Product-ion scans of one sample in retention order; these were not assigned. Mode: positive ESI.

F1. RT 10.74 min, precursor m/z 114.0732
71.029 ... 4.1
72.937 ... 28.7
73.047 ... 22.2
90.948 ... 18.7
91.057 ... 100.0
108.958 ... 5.0

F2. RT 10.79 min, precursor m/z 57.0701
53.003 ... 100.0

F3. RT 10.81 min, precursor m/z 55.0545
53.002 ... 17.2
53.039 ... 36.2
55.054 ... 100.0

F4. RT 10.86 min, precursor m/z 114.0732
72.937 ... 25.4
73.047 ... 23.8
90.948 ... 19.0
91.057 ... 100.0
108.958 ... 4.6

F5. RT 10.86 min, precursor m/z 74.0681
54.042 ... 4.9
56.050 ... 30.9
56.058 ... 100.0
57.034 ... 19.2
59.521 ... 44.9
60.022 ... 9.7
60.520 ... 13.2
68.526 ... 23.0
69.027 ... 5.6
69.525 ... 5.4
71.029 ... 22.8
74.068 ... 23.3

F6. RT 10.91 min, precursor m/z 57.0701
53.002 ... 100.0

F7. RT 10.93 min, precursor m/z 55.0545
51.023 ... 2.0
53.003 ... 18.2
53.039 ... 34.6
55.054 ... 100.0

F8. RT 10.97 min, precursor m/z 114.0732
72.081 ... 4.5
72.937 ... 38.1
73.047 ... 22.5
90.948 ... 23.9
91.057 ... 100.0
108.958 ... 7.3

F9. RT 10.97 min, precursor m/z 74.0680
50.941 ... 5.0
54.900 ... 5.2
56.050 ... 41.6
56.058 ... 100.0
56.285 ... 5.5
57.034 ... 18.8
58.998 ... 6.9
59.521 ... 29.4
60.022 ... 6.7
60.520 ... 16.0
63.989 ... 6.2
68.526 ... 19.6
69.525 ... 8.0
71.029 ... 21.4
72.028 ... 7.2
72.039 ... 5.6
74.068 ... 24.8

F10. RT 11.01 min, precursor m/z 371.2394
86.096 ... 1.2
89.059 ... 1.9
100.076 ... 1.4
107.085 ... 0.9
124.076 ... 0.9
126.091 ... 1.9
133.085 ... 1.3
294.205 ... 2.8
311.091 ... 1.6
312.215 ... 2.0
322.748 ... 1.0
339.130 ... 1.2
353.104 ... 1.9
353.200 ... 1.1
353.245 ... 1.4
364.267 ... 1.0
371.240 ... 100.0

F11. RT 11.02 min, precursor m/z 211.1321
67.054 ... 13.5
81.034 ... 11.6
81.070 ... 30.7
83.085 ... 9.9
91.054 ... 15.6
95.049 ... 9.7
97.065 ... 12.0
105.070 ... 14.6
109.065 ... 9.9
119.085 ... 25.8
121.101 ... 17.7
123.116 ... 30.3
125.079 ... 11.3
147.117 ... 100.0
157.101 ... 27.6
165.127 ... 31.7
175.112 ... 35.4
193.122 ... 27.0

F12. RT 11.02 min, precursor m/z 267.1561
107.049 ... 1.7
145.064 ... 1.0
145.099 ... 0.9
173.059 ... 1.4
207.080 ... 3.5
207.099 ... 1.2
221.096 ... 12.9
221.130 ... 0.9
223.076 ... 1.3
225.091 ... 7.0
225.125 ... 1.3
239.107 ... 1.5
249.090 ... 21.4
249.116 ... 1.4
249.146 ... 1.8
267.156 ... 100.0

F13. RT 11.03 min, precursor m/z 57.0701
53.002 ... 100.0

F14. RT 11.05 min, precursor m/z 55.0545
53.002 ... 17.9
53.039 ... 40.1
55.054 ... 100.0

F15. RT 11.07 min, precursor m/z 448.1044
370.073 ... 15.6
398.069 ... 14.5
412.083 ... 4.7
430.095 ... 100.0
430.330 ... 75.7
448.105 ... 5.1

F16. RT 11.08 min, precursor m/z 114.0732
68.049 ... 4.3
71.029 ... 10.2
72.081 ... 9.0
72.937 ... 60.6
73.047 ... 24.2
80.034 ... 4.7
90.948 ... 38.2
91.057 ... 100.0
108.958 ... 9.1

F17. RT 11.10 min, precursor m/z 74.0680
56.050 ... 25.9
56.058 ... 100.0
57.034 ... 13.9
59.521 ... 30.4
60.520 ... 13.7
68.526 ... 17.4
69.027 ... 5.6
71.029 ... 25.8
72.028 ... 11.1

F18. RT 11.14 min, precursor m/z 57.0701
53.002 ... 100.0

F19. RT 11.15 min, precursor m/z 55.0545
53.003 ... 16.3
53.014 ... 2.3
53.039 ... 32.7
55.055 ... 100.0

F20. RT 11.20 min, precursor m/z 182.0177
136.076 ... 44.3
164.070 ... 100.0
182.018 ... 48.7

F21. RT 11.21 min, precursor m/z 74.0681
52.062 ... 5.5
56.050 ... 39.8
56.058 ... 100.0
57.034 ... 20.2
59.521 ... 37.3
60.022 ... 6.4
60.520 ... 8.9
68.527 ... 19.1
69.027 ... 8.1
70.528 ... 6.8
71.029 ... 24.1
74.068 ... 23.0

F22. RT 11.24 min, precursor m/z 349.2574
81.070 ... 4.7
84.081 ... 4.9
148.075 ... 11.0
164.070 ... 8.2
220.204 ... 4.7
224.091 ... 100.0
273.158 ... 9.3
285.184 ... 10.5
289.154 ... 18.4
294.802 ... 4.8
313.179 ... 6.4
331.189 ... 10.2

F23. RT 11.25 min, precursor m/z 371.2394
232.058 ... 81.3
246.073 ... 18.9
247.081 ... 100.0
371.239 ... 60.8

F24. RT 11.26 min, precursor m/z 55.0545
53.002 ... 17.6
53.039 ... 36.5
55.054 ... 100.0

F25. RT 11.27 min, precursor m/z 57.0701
53.003 ... 100.0

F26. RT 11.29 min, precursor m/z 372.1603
186.185 ... 7.8
232.058 ... 50.7
233.061 ... 68.7
246.072 ... 12.3
247.080 ... 68.1
248.085 ... 100.0
340.132 ... 5.2
372.160 ... 97.7

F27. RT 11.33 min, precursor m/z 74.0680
56.050 ... 23.3
56.058 ... 100.0
57.034 ... 11.6
59.521 ... 33.0
60.520 ... 10.9
60.996 ... 6.5
63.535 ... 5.4
67.394 ... 5.6
68.526 ... 21.7
69.525 ... 10.1
70.461 ... 5.7
71.029 ... 22.0

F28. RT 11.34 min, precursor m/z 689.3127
247.081 ... 10.7
341.146 ... 100.0
371.157 ... 48.2

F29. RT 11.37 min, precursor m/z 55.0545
53.002 ... 15.1
53.039 ... 35.7
55.055 ... 100.0

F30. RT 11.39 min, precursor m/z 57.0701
53.002 ... 100.0

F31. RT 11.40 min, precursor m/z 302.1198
214.086 ... 7.4
228.101 ... 10.1
242.080 ... 5.4
242.100 ... 10.9
256.096 ... 100.0
274.107 ... 4.2
284.091 ... 14.5
284.113 ... 7.6

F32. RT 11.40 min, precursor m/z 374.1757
156.077 ... 5.2
170.060 ... 12.3
219.174 ... 5.9
282.083 ... 4.4
313.106 ... 4.7
314.110 ... 47.0
342.151 ... 4.1
356.120 ... 100.0
374.175 ... 27.9

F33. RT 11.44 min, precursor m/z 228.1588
53.985 ... 13.5
113.995 ... 18.1
228.157 ... 100.0

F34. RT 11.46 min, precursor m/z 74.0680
56.050 ... 33.0
56.058 ... 100.0
57.034 ... 14.8
59.521 ... 19.9
60.022 ... 7.6
60.265 ... 5.7
62.741 ... 6.0
68.317 ... 7.1
68.526 ... 12.6
71.029 ... 23.0
74.068 ... 23.6

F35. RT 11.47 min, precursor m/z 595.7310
345.180 ... 29.8
470.264 ... 100.0
471.267 ... 5.0

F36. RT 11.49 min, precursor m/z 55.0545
53.003 ... 15.6
53.039 ... 35.3
55.054 ... 100.0

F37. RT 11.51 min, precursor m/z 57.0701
53.002 ... 100.0

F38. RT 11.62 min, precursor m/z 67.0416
57.810 ... 12.0
65.039 ... 100.0

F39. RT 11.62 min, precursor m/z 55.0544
53.002 ... 19.4
53.039 ... 37.8
55.054 ... 100.0

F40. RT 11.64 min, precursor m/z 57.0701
53.002 ... 100.0

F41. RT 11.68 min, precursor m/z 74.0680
52.386 ... 5.4
56.050 ... 33.9
56.058 ... 100.0
57.034 ... 17.5
59.521 ... 40.4
60.022 ... 8.2
68.526 ... 24.8
69.525 ... 7.3
71.029 ... 17.9
74.068 ... 26.3

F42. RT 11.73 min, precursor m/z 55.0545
53.003 ... 18.4
53.039 ... 35.7
55.055 ... 100.0

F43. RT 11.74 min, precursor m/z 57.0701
53.003 ... 100.0

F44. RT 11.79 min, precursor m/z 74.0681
56.050 ... 31.4
56.058 ... 100.0
57.034 ... 19.6
59.521 ... 40.2
60.022 ... 11.4
68.527 ... 33.4
69.525 ... 10.3
71.029 ... 21.5
71.530 ... 9.4
74.068 ... 21.1

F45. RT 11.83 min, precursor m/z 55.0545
53.003 ... 17.5
53.039 ... 38.2
55.055 ... 100.0

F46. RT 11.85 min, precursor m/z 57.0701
53.003 ... 100.0

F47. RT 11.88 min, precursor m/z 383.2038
81.070 ... 2.6
93.069 ... 2.3
109.101 ... 3.7
118.095 ... 2.6
197.814 ... 2.8
275.038 ... 3.8
306.041 ... 2.6
365.194 ... 5.4
365.238 ... 3.0
365.284 ... 3.7
383.201 ... 100.0

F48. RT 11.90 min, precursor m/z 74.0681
56.050 ... 34.1
56.058 ... 100.0
57.034 ... 12.0
57.045 ... 6.0
58.464 ... 6.4
58.998 ... 6.5
59.521 ... 47.6
60.022 ... 14.6
63.071 ... 6.4
68.526 ... 23.6
69.027 ... 8.9
69.525 ... 8.9
71.029 ... 28.5
71.127 ... 6.2

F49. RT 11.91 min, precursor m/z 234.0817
51.081 ... 3.8
58.929 ... 3.6
77.058 ... 4.2
88.021 ... 6.0
174.136 ... 5.7
193.131 ... 27.6
198.764 ... 4.5
234.081 ... 100.0

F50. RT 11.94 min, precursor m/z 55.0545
51.023 ... 2.0
53.002 ... 18.7
53.039 ... 38.7
55.054 ... 100.0

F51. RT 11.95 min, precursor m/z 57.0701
53.003 ... 100.0

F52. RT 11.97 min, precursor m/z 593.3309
65.922 ... 2.5
65.925 ... 4.3
91.035 ... 1.3
120.103 ... 1.7
124.927 ... 1.6
299.175 ... 7.5
300.182 ... 24.8
301.726 ... 1.4
343.166 ... 3.3
344.172 ... 9.7
382.457 ... 1.8
424.258 ... 1.9
425.265 ... 10.3
468.188 ... 2.3
468.248 ... 12.1
469.258 ... 2.8
483.187 ... 1.6
593.331 ... 100.0

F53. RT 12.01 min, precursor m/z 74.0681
56.050 ... 40.2
56.058 ... 100.0
57.034 ... 19.5
57.045 ... 7.4
59.521 ... 26.0
60.520 ... 7.4
68.526 ... 24.8
71.029 ... 27.3
74.068 ... 35.3

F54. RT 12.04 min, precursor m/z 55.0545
53.003 ... 18.9
53.039 ... 44.4
55.054 ... 100.0

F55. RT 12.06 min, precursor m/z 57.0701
53.003 ... 100.0

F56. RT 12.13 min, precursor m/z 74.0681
56.050 ... 40.9
56.058 ... 100.0
57.034 ... 10.7
59.521 ... 37.2
60.022 ... 6.2
60.520 ... 12.2
68.526 ... 20.6
71.029 ... 24.8

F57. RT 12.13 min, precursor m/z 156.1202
72.937 ... 4.1
77.042 ... 8.3
93.036 ... 5.5
96.052 ... 5.5
97.065 ... 4.2
105.073 ... 100.0
110.071 ... 4.3
110.097 ... 4.4
113.963 ... 5.6
114.966 ... 5.8
121.068 ... 5.6
133.104 ... 37.9
138.091 ... 4.5

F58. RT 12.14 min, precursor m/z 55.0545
53.003 ... 18.4
53.039 ... 36.7
55.055 ... 100.0

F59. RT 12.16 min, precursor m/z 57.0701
53.003 ... 100.0

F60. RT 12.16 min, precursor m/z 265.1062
122.071 ... 17.0
144.047 ... 9.9
149.061 ... 9.7
165.054 ... 23.6
173.096 ... 11.1
191.107 ... 16.9
201.091 ... 20.4
205.086 ... 100.0
219.101 ... 71.2
223.096 ... 55.9
229.086 ... 12.0
237.091 ... 9.9
237.112 ... 18.2
247.074 ... 12.6
247.096 ... 48.3
247.132 ... 11.8
247.169 ... 13.3
265.108 ... 51.5

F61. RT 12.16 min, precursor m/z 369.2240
83.085 ... 2.0
95.085 ... 3.3
98.023 ... 1.6
105.989 ... 1.6
126.092 ... 4.2
135.117 ... 3.1
147.117 ... 3.1
149.133 ... 2.5
159.117 ... 1.8
161.133 ... 2.2
184.073 ... 3.7
240.922 ... 1.6
244.094 ... 3.4
351.216 ... 4.0
358.924 ... 2.0
369.223 ... 100.0

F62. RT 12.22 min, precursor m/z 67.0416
50.369 ... 15.7
52.787 ... 15.9
53.002 ... 26.0
65.039 ... 100.0

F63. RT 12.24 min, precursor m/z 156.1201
69.070 ... 5.4
72.937 ... 6.4
77.042 ... 11.8
93.036 ... 7.1
96.052 ... 6.5
105.073 ... 100.0
113.964 ... 5.3
121.068 ... 4.6
126.091 ... 4.5
132.976 ... 4.4
133.104 ... 43.1

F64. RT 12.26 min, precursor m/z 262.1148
105.070 ... 7.8
106.073 ... 8.0
131.049 ... 5.4
132.051 ... 5.7
133.060 ... 4.8
149.059 ... 66.5
150.063 ... 100.0
244.104 ... 9.2
262.115 ... 32.9

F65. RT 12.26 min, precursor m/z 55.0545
51.023 ... 1.6
53.002 ... 18.2
53.039 ... 37.2
55.054 ... 100.0

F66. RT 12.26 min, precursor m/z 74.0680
52.999 ... 5.4
56.050 ... 35.6
56.058 ... 100.0
57.034 ... 23.5
59.521 ... 35.2
60.022 ... 11.5
60.520 ... 8.3
68.526 ... 33.3
69.027 ... 9.7
69.525 ... 13.1
71.029 ... 26.7
71.529 ... 13.1
72.028 ... 11.7
74.068 ... 27.0

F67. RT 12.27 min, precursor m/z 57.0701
53.003 ... 100.0

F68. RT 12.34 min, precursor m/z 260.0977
122.060 ... 21.9
164.070 ... 27.8
190.086 ... 10.9
190.105 ... 10.6
204.102 ... 10.1
204.137 ... 9.4
215.126 ... 7.4
217.142 ... 13.3
219.101 ... 18.6
231.108 ... 4.1
231.149 ... 7.0
232.132 ... 40.5
232.152 ... 100.0
260.097 ... 28.1

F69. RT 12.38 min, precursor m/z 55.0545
53.002 ... 18.2
53.039 ... 38.7
55.054 ... 100.0

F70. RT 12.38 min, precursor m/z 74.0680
56.050 ... 29.4
56.058 ... 100.0
57.034 ... 10.7
59.521 ... 37.2
60.520 ... 13.7
68.527 ... 23.4
69.525 ... 8.6
71.029 ... 17.6
72.028 ... 9.2

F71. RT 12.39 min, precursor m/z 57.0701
53.003 ... 100.0

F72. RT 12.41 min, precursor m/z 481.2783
99.044 ... 59.5
139.075 ... 17.2
233.153 ... 14.4
349.177 ... 13.6
367.189 ... 24.8
367.227 ... 17.5
381.244 ... 20.7
385.198 ... 12.9
391.225 ... 25.2
399.251 ... 22.9
403.247 ... 32.9
409.236 ... 55.1
421.258 ... 24.9
427.247 ... 66.5
435.273 ... 27.5
445.256 ... 29.3
463.269 ... 76.4
481.272 ... 100.0

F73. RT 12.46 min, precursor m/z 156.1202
69.070 ... 4.7
77.042 ... 10.2
90.947 ... 4.1
96.053 ... 6.0
105.073 ... 100.0
114.965 ... 4.3
123.083 ... 5.0
131.974 ... 4.1
132.975 ... 4.7
133.104 ... 32.0
138.091 ... 5.4

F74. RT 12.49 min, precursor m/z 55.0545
51.023 ... 1.6
53.002 ... 17.7
53.039 ... 34.8
55.054 ... 100.0

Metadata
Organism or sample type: Homo sapiens
This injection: material: stool; method: LC-MS/MS positive, data-dependent MS2 setting IE2; treatment: omnivore diet; extract: wet
Title: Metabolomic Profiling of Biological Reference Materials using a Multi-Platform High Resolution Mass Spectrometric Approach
